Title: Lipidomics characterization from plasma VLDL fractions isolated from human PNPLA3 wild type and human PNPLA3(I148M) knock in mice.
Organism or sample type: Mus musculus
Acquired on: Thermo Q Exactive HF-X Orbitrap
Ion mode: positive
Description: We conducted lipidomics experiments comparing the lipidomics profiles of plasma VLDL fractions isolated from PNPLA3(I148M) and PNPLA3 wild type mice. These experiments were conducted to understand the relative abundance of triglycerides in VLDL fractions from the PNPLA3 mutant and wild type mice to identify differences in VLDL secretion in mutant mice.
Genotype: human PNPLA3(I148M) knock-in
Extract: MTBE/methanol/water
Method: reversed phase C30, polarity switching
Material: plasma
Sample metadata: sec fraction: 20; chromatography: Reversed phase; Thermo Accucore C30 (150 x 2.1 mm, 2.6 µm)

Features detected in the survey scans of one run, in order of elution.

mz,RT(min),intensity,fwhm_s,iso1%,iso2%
381.341,23.41,1.7e5,9,-,-
235.117,23.41,1.6e5,25,-,-
669.628,23.41,1.5e5,19,-,-
266.223,23.41,1.2e5,11,-,-
874.785,23.43,4.9e5,5,-,-
964.911,23.43,3.3e5,42,-,-
757.693,23.43,1.8e5,18,-,-
293.172,23.43,1.4e5,26,-,-
271.176,23.44,1.7e5,23,-,-
232.165,23.44,1.5e5,34,-,-
222.171,23.44,1.4e5,17,-,-
293.209,23.44,1.3e5,9,-,-
233.201,23.44,1.1e5,13,-,-
378.321,23.46,2.1e5,17,-,-
297.167,23.46,1.7e5,16,-,-
339.177,23.46,1.7e5,34,-,-
962.911,23.47,3.4e5,15,-,-
906.886,23.47,2.0e5,9,-,-
577.570,23.47,1.4e5,10,-,-
285.192,23.47,1.3e5,8,-,-
972.933,23.49,2.0e5,3,-,-
509.475,23.49,1.8e5,16,-,-
245.136,23.49,1.8e5,91,-,-
1050.134,23.49,1.5e5,16,-,-
270.156,23.49,1.5e5,22,-,-
311.208,23.49,1.5e5,4,-,-
264.181,23.49,1.3e5,8,-,-
1154.153,23.50,2.1e5,45,-,-
222.135,23.50,1.8e5,43,-,-
365.155,23.50,1.4e5,11,-,-
830.710,23.51,1.9e5,18,-,-
475.393,23.51,1.7e5,26,-,-
409.372,23.51,1.5e5,6,-,-
1072.063,23.51,1.4e5,12,-,-
1077.162,23.53,1.4e5,8,-,-
406.293,23.54,2.3e5,145,-,-
966.040,23.54,1.6e5,9,-,-
466.376,23.54,1.4e5,11,-,-
740.701,23.56,1.9e5,14,-,-
477.478,23.56,1.7e5,11,-,-
212.176,23.56,1.7e5,13,-,-
791.689,23.56,1.7e5,19,-,-
584.474,23.56,1.4e5,5,-,-
705.591,23.57,2.7e5,145,-,-
421.352,23.57,2.0e5,36,-,-
281.172,23.57,1.5e5,23,-,-
274.151,23.57,1.2e5,8,-,-
739.704,23.59,1.5e5,6,-,-
255.145,23.60,1.7e5,10,-,-
537.506,23.60,1.5e5,10,-,-
267.144,23.62,1.6e5,30,-,-
257.114,23.62,1.5e5,10,-,-
275.147,23.62,1.3e5,4,-,-
1070.058,23.63,3.9e5,185,-,-
685.436,23.63,3.7e5,146,-,-
989.862,23.63,3.0e5,146,-,-
205.075,23.63,1.8e5,15,-,-
293.209,23.63,1.7e5,17,-,-
252.181,23.63,1.7e5,12,-,-
374.303,23.65,4.8e5,147,-,-
263.187,23.65,1.9e5,58,-,-
469.393,23.65,1.9e5,146,-,-
235.118,23.65,1.8e5,41,-,-
420.332,23.65,1.8e5,24,-,-
430.364,23.65,1.7e5,31,-,-
735.638,23.65,1.7e5,4,-,-
880.869,23.65,1.5e5,5,-,-
815.717,23.65,1.3e5,18,-,-
419.315,23.66,2.1e5,70,-,-
204.124,23.66,2.1e5,76,-,-
210.085,23.66,1.8e5,78,-,-
216.146,23.66,1.6e5,9,-,-
361.233,23.66,1.6e5,27,-,-
228.145,23.66,1.4e5,35,-,-
287.222,23.66,1.4e5,8,-,-
263.111,23.66,1.3e5,9,-,-
369.351,23.68,3.1e5,11,-,-
936.895,23.68,2.7e5,8,-,-
717.614,23.68,2.7e5,135,-,-
255.218,23.68,1.9e5,57,-,-
304.121,23.68,1.9e5,94,-,-
254.161,23.68,1.7e5,20,-,-
252.108,23.68,1.5e5,17,-,-
341.230,23.68,1.4e5,9,-,-
214.216,23.68,1.3e5,17,-,-
299.110,23.69,4.6e5,151,-,-
313.117,23.69,2.7e5,217,-,-
496.385,23.69,1.7e5,32,-,-
638.628,23.69,1.7e5,43,-,-
243.019,23.69,1.4e5,8,-,-
577.570,23.69,1.4e5,10,-,-
316.173,23.69,1.4e5,6,-,-
224.159,23.69,1.1e5,10,-,-
965.036,23.70,2.7e5,147,-,-
297.167,23.70,1.7e5,14,-,-
249.133,23.70,1.7e5,27,-,-
1050.134,23.70,1.5e5,11,-,-
420.346,23.70,1.5e5,6,-,-
429.319,23.70,1.4e5,31,-,-
309.203,23.72,1.9e5,94,-,-
364.305,23.72,1.5e5,15,-,-
212.139,23.72,1.3e5,15,-,-
769.693,23.73,2.1e5,12,-,-
524.367,23.73,1.9e5,55,-,-
272.186,23.73,1.8e5,46,-,-
305.157,23.73,1.7e5,37,-,-
309.167,23.73,1.5e5,11,-,-
706.593,23.73,1.2e5,6,-,-
362.303,23.75,1.3e5,7,-,-
390.298,23.76,2.5e5,146,-,-
209.165,23.76,1.8e5,71,-,-
689.643,23.76,1.5e5,16,-,-
421.364,23.76,1.5e5,17,-,-
325.260,23.76,1.3e5,18,-,-
480.392,23.76,1.2e5,8,-,-
354.285,23.76,1.2e5,6,-,-
301.126,23.78,2.2e5,109,-,-
225.207,23.78,1.9e5,24,-,-
725.688,23.78,1.6e5,28,-,-
669.628,23.79,1.8e5,51,-,-
381.340,23.79,1.4e5,11,-,-
381.149,23.81,2.9e5,217,-,-
341.157,23.81,2.1e5,151,-,-
440.314,23.81,2.0e5,20,-,-
1072.062,23.81,1.8e5,16,-,-
270.156,23.81,1.6e5,27,-,-
235.191,23.81,1.1e5,8,-,-
276.107,23.82,4.9e5,149,-,-
830.710,23.82,2.0e5,21,-,-
252.181,23.82,1.7e5,31,-,-
740.701,23.82,1.6e5,4,-,-
563.534,23.82,1.6e5,25,-,-
230.175,23.82,1.4e5,8,-,-
420.332,23.82,1.3e5,6,-,-
443.183,23.84,4.4e5,146,-,-
210.098,23.84,2.2e5,24,-,-
291.254,23.84,2.2e5,107,-,-
215.175,23.84,1.9e5,6,-,-
1078.165,23.84,1.5e5,5,-,-
310.310,23.84,1.3e5,7,-,-
408.332,23.85,2.0e5,65,-,-
251.125,23.85,1.5e5,5,-,-
549.482,23.85,1.4e5,12,-,-
264.181,23.85,1.3e5,6,-,-
509.474,23.85,1.3e5,5,-,-
321.166,23.85,1.2e5,8,-,-
219.145,23.87,2.9e5,241,-,-
475.394,23.87,1.6e5,23,-,-
409.372,23.87,1.2e5,7,-,-
277.202,23.88,1.8e5,30,-,-
859.761,23.88,1.4e5,14,-,-
266.173,23.89,3.3e5,147,-,-
278.269,23.89,1.5e5,19,-,-
322.272,23.89,1.4e5,10,-,-
565.537,23.89,1.2e5,8,-,-
547.289,23.91,2.0e5,62,-,-
220.106,23.91,1.8e5,95,-,-
224.150,23.91,1.7e5,52,-,-
496.385,23.91,1.7e5,10,-,-
309.153,23.91,1.5e5,15,-,-
252.145,23.91,1.5e5,17,-,-
229.191,23.91,1.4e5,8,-,-
227.100,23.92,3.5e5,149,-,-
766.717,23.92,2.5e5,146,-,-
293.197,23.92,1.6e5,21,-,-
571.461,23.92,1.6e5,16,-,-
238.191,23.92,1.5e5,10,-,-
272.186,23.92,1.5e5,4,-,-
250.130,23.92,1.2e5,5,-,-
413.324,23.94,1.5e5,10,-,-
392.288,23.94,1.4e5,5,-,-
499.404,23.94,1.3e5,8,-,-
894.885,23.95,5.2e5,8,64,-
272.155,23.95,3.5e5,113,-,-
1071.061,23.95,3.1e5,81,-,-
668.618,23.95,2.2e5,88,-,-
744.674,23.95,2.0e5,45,-,-
966.040,23.95,1.7e5,10,-,-
937.005,23.95,1.4e5,11,-,-
242.125,23.95,1.4e5,10,-,-
339.250,23.95,1.4e5,12,-,-
430.364,23.95,1.3e5,9,-,-
739.572,23.97,4.8e5,146,-,-
406.329,23.97,4.3e5,146,-,-
341.230,23.97,1.8e5,38,-,-
686.440,23.97,1.8e5,43,-,-
295.151,23.97,1.5e5,14,-,-
714.659,23.97,1.5e5,10,-,-
264.181,23.97,1.4e5,4,-,-
546.285,24.00,4.1e5,242,-,-
1127.124,24.00,2.3e5,147,-,-
453.398,24.00,1.8e5,54,-,-
321.264,24.01,1.9e5,75,-,-
429.319,24.01,1.8e5,7,-,-
263.111,24.01,1.5e5,18,-,-
706.594,24.01,1.3e5,10,-,-
1042.027,24.03,2.9e5,192,-,-
510.404,24.03,2.2e5,81,-,-
332.149,24.03,1.7e5,19,-,-
735.638,24.03,1.7e5,25,-,-
